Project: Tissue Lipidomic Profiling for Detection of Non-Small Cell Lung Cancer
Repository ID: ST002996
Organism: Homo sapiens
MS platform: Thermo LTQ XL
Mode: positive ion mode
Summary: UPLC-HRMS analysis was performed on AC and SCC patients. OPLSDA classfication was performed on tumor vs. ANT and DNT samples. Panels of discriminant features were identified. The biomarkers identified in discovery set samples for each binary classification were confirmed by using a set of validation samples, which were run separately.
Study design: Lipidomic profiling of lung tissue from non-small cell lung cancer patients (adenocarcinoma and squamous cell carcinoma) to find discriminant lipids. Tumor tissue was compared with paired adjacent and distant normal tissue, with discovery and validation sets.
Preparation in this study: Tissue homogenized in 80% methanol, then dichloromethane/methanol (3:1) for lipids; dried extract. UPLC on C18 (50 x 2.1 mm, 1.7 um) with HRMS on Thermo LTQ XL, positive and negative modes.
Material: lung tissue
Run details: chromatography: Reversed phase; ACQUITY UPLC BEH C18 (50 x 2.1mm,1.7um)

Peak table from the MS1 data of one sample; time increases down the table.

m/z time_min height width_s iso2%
643.4863 4.20 1.3e6 11 -
727.5680 4.20 1.1e6 27 -
400.4145 4.20 7.8e5 13 -
624.5200 4.23 8.3e6 12 11
691.5376 4.23 8.0e6 15 -
335.2577 4.23 6.8e6 22 -
712.5268 4.23 3.9e6 11 -
888.5739 4.23 2.8e6 15 25
735.4949 4.23 2.3e6 21 -
521.4562 4.23 2.2e6 13 -
749.5268 4.23 1.9e6 28 -
700.5183 4.23 1.2e6 17 -
786.5966 4.27 1.8e6 22 -
820.5491 4.27 1.8e6 26 -
852.6086 4.27 1.5e6 56 -
130.1591 4.27 1.1e6 71 -
621.4720 4.27 8.9e5 9 -
122.0714 4.27 8.5e5 17 -
676.5874 4.27 8.1e5 6 -
382.4040 4.27 8.1e5 13 -
387.2891 4.29 1.1e7 16 -
228.1957 4.29 2.3e6 74 -
826.5366 4.29 1.9e6 14 -
599.4608 4.29 1.6e6 11 -
448.4360 4.29 1.3e6 9 -
620.4924 4.29 1.1e6 16 -
363.2889 4.31 7.7e6 16 -
758.5319 4.31 2.6e6 27 -
745.5846 4.31 1.4e6 18 -
759.5718 4.31 1.3e6 58 -
325.2733 4.31 1.2e6 13 -
880.5667 4.31 9.8e5 11 -
172.2059 4.31 8.3e5 61 -
526.4829 4.33 4.6e6 14 -
833.5156 4.33 2.1e6 29 -
750.5044 4.33 1.4e6 16 -
462.1467 4.33 8.7e5 7 -
603.5348 4.33 8.0e5 20 -
650.5349 4.35 1.1e7 14 12
883.5318 4.35 4.8e6 13 -
776.5201 4.35 3.0e6 17 -
788.5773 4.35 1.5e6 9 -
534.4870 4.35 7.9e5 33 -
842.5897 4.37 9.2e6 14 -
653.4405 4.37 6.7e6 9 11
750.5656 4.37 5.6e6 10 -
547.4716 4.37 5.5e6 13 -
725.5585 4.37 4.7e6 14 -
828.6065 4.37 3.2e6 54 -
711.4935 4.37 3.1e6 9 -
577.4469 4.37 2.5e6 7 -
777.5040 4.37 2.3e6 12 -
364.2923 4.37 1.8e6 20 -
734.5759 4.37 1.3e6 10 -
214.1800 4.37 9.6e5 86 -
795.5664 4.37 9.3e5 64 -
126.0550 4.37 8.9e5 84 -
875.5458 4.37 8.4e5 23 -
764.5586 4.37 7.8e5 9 -
827.6606 4.39 4.3e6 27 -
102.0917 4.39 4.1e6 186 -
597.4873 4.39 3.4e6 42 -
690.5062 4.39 2.9e6 30 -
555.4341 4.39 2.4e6 9 -
566.4175 4.39 2.4e6 15 -
626.5366 4.39 2.3e6 9 -
843.5142 4.39 2.0e6 11 -
791.5453 4.39 2.0e6 30 -
736.5132 4.39 1.8e6 13 -
815.5032 4.39 1.8e6 9 -
719.4846 4.39 1.2e6 16 -
792.5878 4.39 9.2e5 9 -
385.3469 4.42 8.3e6 11 -
858.4817 4.42 4.6e6 9 32
752.5801 4.42 3.5e6 11 -
804.6076 4.42 3.1e6 10 -
825.6467 4.45 7.8e6 16 -
803.5189 4.45 5.2e6 20 -
802.5357 4.45 4.1e6 14 -
367.3356 4.45 3.2e6 19 -
698.4982 4.45 3.1e6 10 -
850.5448 4.45 2.8e6 20 -
874.5433 4.45 1.4e6 32 -
453.3242 4.45 1.2e6 22 -
327.2526 4.47 1.1e7 11 -
558.4718 4.47 2.6e6 8 -
796.5163 4.47 2.2e6 16 -
544.4558 4.47 2.2e6 9 -
870.5977 4.47 1.8e6 9 -
876.6020 4.47 9.8e5 20 -
1092.8326 4.47 8.3e5 9 -
859.5312 4.49 5.7e6 15 19
722.5359 4.49 4.0e6 16 -
530.4404 4.49 2.6e6 8 -
792.5515 4.49 1.9e6 23 -
847.5477 4.49 1.4e6 17 -
464.4459 4.51 5.4e6 9 -
482.4561 4.51 4.6e6 9 -
533.4202 4.51 2.0e6 11 -
809.5137 4.51 1.4e6 13 -
782.4962 4.51 1.3e6 7 -
739.5317 4.51 1.3e6 12 -
226.1800 4.51 1.1e6 81 -
291.2164 4.51 7.8e5 40 -
116.0708 4.53 1.0e7 5 -
766.5374 4.53 7.1e6 24 -
716.5220 4.53 5.3e6 36 -
826.6492 4.53 4.1e6 16 -
745.5008 4.53 3.1e6 22 -
168.8832 4.53 3.0e6 11 -
1004.7816 4.53 2.4e6 10 -
511.4070 4.53 1.9e6 11 -
738.5283 4.53 1.6e6 19 -
801.6445 4.53 1.6e6 39 -
169.1340 4.53 1.1e6 10 -
864.5743 4.55 3.4e6 15 -
713.4977 4.55 2.5e6 10 -
880.5838 4.55 2.3e6 8 -
738.5822 4.55 1.4e6 17 -
691.5096 4.55 1.3e6 33 -
657.5310 4.55 1.2e6 5 -
851.5464 4.55 1.2e6 27 -
1022.6601 4.55 1.2e6 9 -
707.5669 4.55 1.0e6 9 -
658.5350 4.55 1.0e6 5 -
743.5709 4.55 9.7e5 10 -
750.5341 4.55 8.1e5 7 -
700.4873 4.57 6.1e6 8 -
124.9998 4.57 3.5e6 10 -
598.4900 4.57 1.7e6 47 -
785.5126 4.57 1.0e6 32 -
489.3945 4.57 9.4e5 8 -
138.0490 4.57 9.0e5 36 -
169.6240 4.57 7.6e5 9 -
389.3048 4.60 4.1e6 14 -
841.5760 4.60 3.3e6 31 -
721.5002 4.60 2.0e6 20 -
803.6611 4.60 9.3e5 22 -
736.5620 4.60 9.2e5 11 -
834.5921 4.64 3.1e6 17 -
960.7546 4.64 2.5e6 10 -
799.6299 4.64 1.3e6 17 -
591.4985 4.64 9.1e5 17 -
722.5881 4.64 8.5e5 8 -
723.5404 4.66 1.1e7 15 11
797.5300 4.66 1.0e7 18 -
733.5837 4.66 1.8e6 18 -
175.3870 4.68 3.3e6 15 -
916.7278 4.68 3.3e6 9 -
778.5881 4.68 2.2e6 23 -
621.5038 4.68 1.6e6 11 -
175.6379 4.68 1.3e6 15 -
683.5469 4.68 1.1e6 10 -
815.5986 4.68 1.1e6 13 -
742.4801 4.68 1.1e6 13 -
1169.7145 4.70 7.2e6 14 27
739.5116 4.70 3.4e6 15 -
823.5446 4.70 2.4e6 17 -
226.1199 4.70 9.7e5 24 -
701.3523 4.70 9.1e5 5 -
770.5025 4.70 8.8e5 11 -
762.5310 4.72 6.4e6 24 -
132.1019 4.72 5.1e6 24 -
103.1121 4.72 4.0e6 110 -
812.5194 4.72 3.5e6 9 -
701.4777 4.72 3.0e6 11 -
701.4597 4.72 1.4e6 12 -
777.5243 4.72 1.1e6 9 -
575.4963 4.72 9.3e5 7 -
734.5861 4.72 8.6e5 9 -
275.2580 4.72 8.5e5 95 -
116.0708 4.73 9.3e6 13 -
620.5003 4.73 3.4e6 15 -
814.5948 4.73 2.5e6 17 -
122.1258 4.73 1.2e6 96 -
622.4806 4.73 1.1e6 16 -
144.9820 4.73 1.0e6 10 -
748.5503 4.75 5.2e6 24 -
872.7014 4.75 5.0e6 10 -
601.5096 4.75 3.7e6 13 -
726.5044 4.75 3.4e6 18 -
704.4580 4.75 2.3e6 28 -
852.5497 4.75 2.1e6 17 -
536.5039 4.75 1.9e6 20 -
762.5725 4.75 1.0e6 17 -
860.6075 4.79 4.4e6 13 -
716.5661 4.79 2.9e6 14 -
698.5546 4.79 2.7e6 14 -
726.5422 4.79 2.6e6 11 -
824.5483 4.79 1.1e6 18 -
176.1278 4.79 1.1e6 20 -
900.5588 4.82 1.1e7 14 -
720.5716 4.82 4.2e6 14 -
883.5319 4.82 4.0e6 14 -
102.0917 4.84 3.9e6 25 -
779.5195 4.84 3.4e6 19 -
758.4963 4.84 1.5e6 19 -
741.5240 4.84 1.3e6 18 -
699.5587 4.86 1.2e6 7 -
770.5325 4.86 1.0e6 9 -
537.5074 4.86 8.0e5 14 -
779.5977 4.86 8.0e5 11 -
719.5690 4.88 1.0e7 14 -
829.6771 4.88 7.1e6 23 -
137.0457 4.88 5.7e6 9 -
902.5687 4.88 2.5e6 16 -
880.5835 4.88 2.0e6 11 -
786.5977 4.88 7.8e5 14 -
742.5374 4.90 1.1e7 24 14
626.5362 4.90 5.3e6 19 -
734.5723 4.90 4.9e6 9 -
784.6500 4.90 4.8e6 9 23
520.5090 4.90 4.3e6 8 -
681.4719 4.90 3.5e6 8 -
682.5611 4.90 3.4e6 21 -
926.5735 4.90 3.2e6 11 -
862.6223 4.90 2.5e6 11 -
784.5106 4.90 1.8e6 13 -
706.5554 4.90 1.8e6 15 -
711.4952 4.90 1.3e6 13 -
264.2684 4.90 1.2e6 12 -
518.4926 4.90 9.9e5 16 -
167.0127 4.90 8.7e5 10 -
808.5126 4.92 8.2e6 8 17
700.5711 4.92 6.6e6 8 -
804.6066 4.92 4.0e6 22 -
1135.7086 4.92 1.8e6 7 -
274.0918 4.92 1.7e6 11 -
657.2352 4.92 1.7e6 11 -
818.5076 4.92 9.1e5 11 -
576.4070 4.92 9.0e5 12 -
752.5199 4.94 1.1e7 10 -
793.5581 4.94 5.8e6 22 -
365.3048 4.94 1.1e6 13 -
836.5365 4.94 9.9e5 7 -
616.6141 4.97 3.1e6 15 -
566.5146 4.97 1.9e6 22 -
388.3933 4.97 7.7e5 9 -
740.6232 5.00 2.9e6 6 -
642.6284 5.02 1.1e7 28 -
864.6220 5.02 9.6e6 9 -
806.6325 5.02 8.7e6 15 -
756.6107 5.02 7.9e6 13 -
745.5809 5.02 2.1e6 8 -
889.6115 5.02 1.8e6 7 -
182.8826 5.02 1.0e6 16 -
807.6518 5.04 4.4e6 7 -
788.5900 5.04 3.6e6 15 -
750.5657 5.04 2.8e6 7 -
827.6619 5.06 1.1e7 17 -
778.5349 5.06 1.1e7 12 -
828.5489 5.06 8.7e6 12 -
814.6050 5.06 8.2e6 9 -
162.1123 5.06 7.8e6 38 -
144.1017 5.06 3.7e6 57 -
201.6392 5.06 3.6e6 15 -
730.4506 5.06 2.0e6 8 -
189.3864 5.06 1.7e6 19 -
802.5357 5.08 5.5e6 6 -
730.4696 5.08 4.7e6 16 -
516.3690 5.08 2.0e6 6 -
843.5140 5.10 5.3e6 11 -
717.5256 5.10 3.0e6 12 -
182.6317 5.10 2.3e6 24 -
104.1073 5.10 2.2e6 24 -
165.0909 5.10 1.8e6 25 -
265.2525 5.10 1.5e6 10 -
737.5121 5.12 9.3e6 10 -
649.5192 5.12 9.2e6 10 -
766.5369 5.12 8.7e6 12 -
793.4994 5.12 6.1e6 11 -
775.5357 5.12 5.6e6 9 -
737.5795 5.12 5.5e6 12 -
819.5121 5.12 5.5e6 11 -
712.4887 5.12 5.4e6 8 -
189.1354 5.12 4.4e6 20 -
698.5550 5.12 3.9e6 10 -
838.6039 5.12 3.8e6 12 -
736.5837 5.12 3.8e6 9 -
736.5481 5.12 3.7e6 10 -
162.0759 5.12 3.6e6 11 -
175.1188 5.12 3.5e6 15 -
502.2930 5.12 2.9e6 9 -
755.9826 5.12 2.1e6 21 -
195.1355 5.12 2.0e6 14 -
201.8901 5.12 2.0e6 17 -
1175.7002 5.12 1.6e6 7 -
821.5296 5.14 1.0e7 9 -
823.5457 5.14 1.0e7 9 -
816.5738 5.14 9.4e6 9 37
834.5271 5.14 9.3e6 11 -
881.5142 5.14 9.1e6 7 -
769.4995 5.14 8.6e6 11 -
814.5599 5.14 8.6e6 10 -
363.2888 5.14 8.4e6 9 -
148.0602 5.14 7.9e6 9 -
817.4991 5.14 6.9e6 11 -
205.0681 5.14 5.9e6 10 -
573.4872 5.14 5.2e6 11 -
799.5464 5.14 5.0e6 7 -
496.4721 5.14 4.8e6 9 -
311.2579 5.14 3.9e6 10 -
478.4616 5.14 3.3e6 10 -
406.3289 5.14 3.2e6 12 -
156.0766 5.14 3.1e6 11 -
562.3929 5.14 2.5e6 14 -
534.4881 5.14 2.2e6 9 -
236.1490 5.14 2.0e6 21 -
134.0447 5.14 1.9e6 8 -
120.0656 5.14 1.8e6 10 -
313.2734 5.17 1.0e7 9 -
536.5036 5.17 8.1e6 8 -
137.0457 5.17 7.6e6 19 -
554.5139 5.17 7.2e6 9 -
159.0415 5.17 5.8e6 17 -
811.4861 5.17 5.5e6 11 -
750.5399 5.17 5.3e6 6 -
130.0498 5.17 4.2e6 12 -
711.5455 5.17 3.0e6 10 -
318.3000 5.17 2.6e6 17 -
147.0762 5.17 2.2e6 11 -
132.0767 5.17 2.1e6 12 -
657.2356 5.17 2.0e6 7 -
885.5483 5.19 9.1e6 29 -
383.3304 5.19 8.3e6 13 -
204.1228 5.19 7.7e6 42 -
717.4677 5.19 5.8e6 7 -
688.4890 5.19 4.3e6 8 -
695.4854 5.19 4.2e6 6 -
172.3869 5.19 3.5e6 8 -
828.6101 5.19 3.3e6 16 -
734.4959 5.19 2.4e6 27 -
104.0709 5.19 2.2e6 15 -
757.1112 5.19 2.2e6 15 -
226.1199 5.19 2.0e6 19 -
785.5151 5.21 4.1e6 24 -
710.5473 5.21 3.7e6 10 -
752.5573 5.21 2.0e6 17 -
756.9874 5.21 1.6e6 7 -
100.2846 5.21 1.2e6 25 -
185.0572 5.23 4.8e6 18 -
748.6033 5.23 2.4e6 18 -
335.2580 5.23 2.2e6 11 -
801.6441 5.23 1.6e6 10 -
381.3149 5.25 2.6e6 15 -
783.1674 5.27 3.3e6 19 -
195.8902 5.27 2.5e6 15 -
784.1722 5.27 1.2e6 19 -
840.6206 5.29 8.8e6 11 -
195.6394 5.29 5.4e6 17 -
783.4764 5.29 2.8e6 12 -
784.5120 5.31 8.4e6 23 -
747.5990 5.31 6.4e6 12 -
652.5500 5.31 5.1e6 31 -
904.5791 5.31 5.0e6 25 -
754.5954 5.31 4.1e6 19 -
664.5259 5.31 2.8e6 11 -
887.5547 5.31 2.0e6 20 -
708.5532 5.31 1.7e6 15 -
688.5243 5.31 1.5e6 19 -
782.6285 5.34 8.8e6 18 -
782.6662 5.34 5.1e6 16 -
743.4817 5.34 2.2e6 11 -
753.5894 5.34 1.9e6 36 -
816.5920 5.36 7.6e6 10 -
771.5162 5.36 5.0e6 15 -
812.6069 5.36 1.6e6 7 -
504.4773 5.36 1.3e6 10 -
121.1224 5.38 1.1e7 23 -
810.6014 5.38 6.8e6 16 -
122.0813 5.38 6.1e6 10 -
805.5543 5.38 4.7e6 24 -
721.5013 5.38 4.1e6 17 -
882.5997 5.38 3.4e6 15 -
653.5527 5.38 2.5e6 27 -
311.3135 5.38 1.8e6 33 -
928.5886 5.38 1.5e6 27 -
150.0581 5.38 1.1e6 20 -
526.5193 5.38 1.1e6 15 -
388.3934 5.38 8.1e5 24 -
852.5584 5.40 9.1e6 23 -
738.5300 5.40 8.2e6 16 -
824.5790 5.40 5.3e6 15 -
608.5462 5.40 2.4e6 10 -
522.4878 5.40 1.4e6 17 -
798.5651 5.40 1.4e6 11 -
340.3480 5.40 1.1e6 34 -
200.1642 5.40 9.1e5 46 -
614.5987 5.42 3.8e6 24 -
636.4956 5.42 3.3e6 13 -
837.5445 5.42 1.4e6 30 -
104.0708 5.42 8.6e5 9 -
162.0758 5.42 8.0e5 13 -
740.5581 5.44 8.9e6 17 -
714.5422 5.44 3.7e6 11 -
172.1330 5.44 2.1e6 38 -
781.9563 5.44 1.5e6 7 -
623.3841 5.44 1.2e6 16 -
328.3206 5.44 1.1e6 11 -
284.2862 5.44 9.0e5 14 -
